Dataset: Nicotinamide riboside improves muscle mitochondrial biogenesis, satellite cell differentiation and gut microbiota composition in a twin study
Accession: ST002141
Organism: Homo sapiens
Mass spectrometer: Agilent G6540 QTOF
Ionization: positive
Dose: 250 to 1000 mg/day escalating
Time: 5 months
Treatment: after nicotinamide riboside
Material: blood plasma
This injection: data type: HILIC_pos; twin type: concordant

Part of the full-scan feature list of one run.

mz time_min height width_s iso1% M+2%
1001.662 1.50 2.6e3 4 57 -
975.649 1.50 2.5e3 3 60 -
482.326 1.51 1.0e5 4 25 5
482.358 1.52 9.7e4 3 25 4
492.310 1.52 2.5e3 4 - -
266.139 1.54 5.0e3 4 18 -
492.308 1.54 2.7e3 6 - -
137.046 1.55 3.3e4 3 6 2
247.145 1.57 4.6e4 3 15 -
188.071 1.57 4.1e3 4 - -
963.640 1.57 3.0e3 4 64 -
468.309 1.58 1.5e5 4 24 5
490.290 1.59 4.0e3 4 39 -
244.155 1.59 3.6e3 4 19 -
76.076 1.64 1.8e4 3 3 -
151.144 1.64 1.5e4 3 8 -
257.150 1.64 1.3e4 3 13 -
166.072 1.64 1.1e4 3 7 -
279.132 1.64 2.9e3 4 - -
112.051 1.64 2.5e3 3 - -
258.109 1.65 3.3e3 4 27 -
304.212 1.68 3.8e4 3 17 2
232.155 1.72 5.8e4 4 10 2
181.053 1.72 3.5e3 4 - -
526.292 1.73 4.8e3 4 28 20
243.184 1.74 5.0e3 4 31 -
338.342 1.76 5.7e3 103 30 -
502.292 1.76 5.2e3 4 23 29
177.103 1.77 3.4e3 3 16 -
160.076 1.78 3.3e3 4 - -
540.367 1.79 3.7e3 4 - -
512.335 1.81 2.6e3 7 38 -
480.308 1.82 3.2e3 6 33 -
480.310 1.83 2.5e3 4 41 -
312.131 1.86 2.4e3 4 - -
663.454 1.86 2.4e3 106 - -
478.293 1.88 7.8e3 4 26 -
500.274 1.88 2.9e3 4 23 -
243.134 1.89 8.9e3 4 14 -
271.093 1.89 5.7e3 4 16 -
265.116 1.89 3.7e3 4 20 -
540.366 1.90 6.0e3 4 20 -
310.311 1.90 4.0e3 107 - -
199.083 1.90 2.4e3 4 - -
454.293 1.92 3.0e3 4 26 -
240.102 1.93 8.5e3 4 18 -
626.302 1.93 2.7e3 4 36 -
526.431 1.94 3.2e3 112 - -
228.196 1.94 2.6e3 106 - -
192.106 1.95 5.3e3 4 9 -
526.293 1.98 2.9e4 4 32 -
548.275 1.98 8.3e3 4 29 16
528.306 1.99 5.0e3 4 27 -
482.405 1.99 4.2e3 102 - -
502.293 2.01 2.6e4 4 26 -
524.275 2.01 7.0e3 4 23 -
352.166 2.01 2.4e3 4 31 -
243.135 2.02 4.9e3 4 - -
512.335 2.04 2.3e4 6 26 5
534.316 2.04 2.6e3 5 28 -
482.323 2.05 1.1e4 4 27 7
504.306 2.05 5.9e3 5 29 6
480.308 2.08 1.8e4 4 30 -
303.074 2.08 5.3e3 4 - -
265.119 2.10 8.7e4 4 15 2
287.100 2.10 3.2e4 4 16 2
309.156 2.10 1.3e4 4 - -
551.210 2.10 5.3e3 3 28 -
130.050 2.10 3.8e3 5 - -
310.164 2.10 2.4e3 6 - -
478.293 2.16 4.6e4 4 26 -
500.275 2.16 1.3e4 4 26 -
955.579 2.16 4.1e3 3 49 23
454.293 2.21 1.6e4 4 25 5
476.275 2.22 7.5e3 4 23 -
130.061 2.24 2.8e3 3 - -
160.134 2.25 1.6e5 4 9 1
218.139 2.26 4.7e4 4 14 2
121.051 2.36 9.5e3 104 - -
250.144 2.36 3.8e3 5 - -
284.295 2.37 2.9e3 98 - -
137.071 2.40 1.9e4 4 8 -
198.128 2.42 3.3e3 106 - -
146.980 2.48 4.7e3 103 - -
276.182 2.57 6.5e3 4 11 -
118.086 2.59 5.0e3 106 - -
64.015 2.59 2.5e3 7 - -
468.389 2.80 2.6e3 101 - -
103.955 2.90 3.2e3 101 - -
144.982 3.09 9.3e3 104 - -
350.326 3.12 2.4e3 109 - -
84.911 3.13 4.0e3 5 - -
145.049 3.22 3.7e3 4 - -
144.102 3.22 2.5e3 4 - -
204.124 3.23 1.2e6 5 10 1
85.028 3.24 4.0e3 4 - -
242.079 3.29 5.1e3 4 12 -
458.768 3.29 4.5e3 7 - -
712.650 3.29 2.5e3 7 - -
542.729 3.30 6.7e3 7 - -
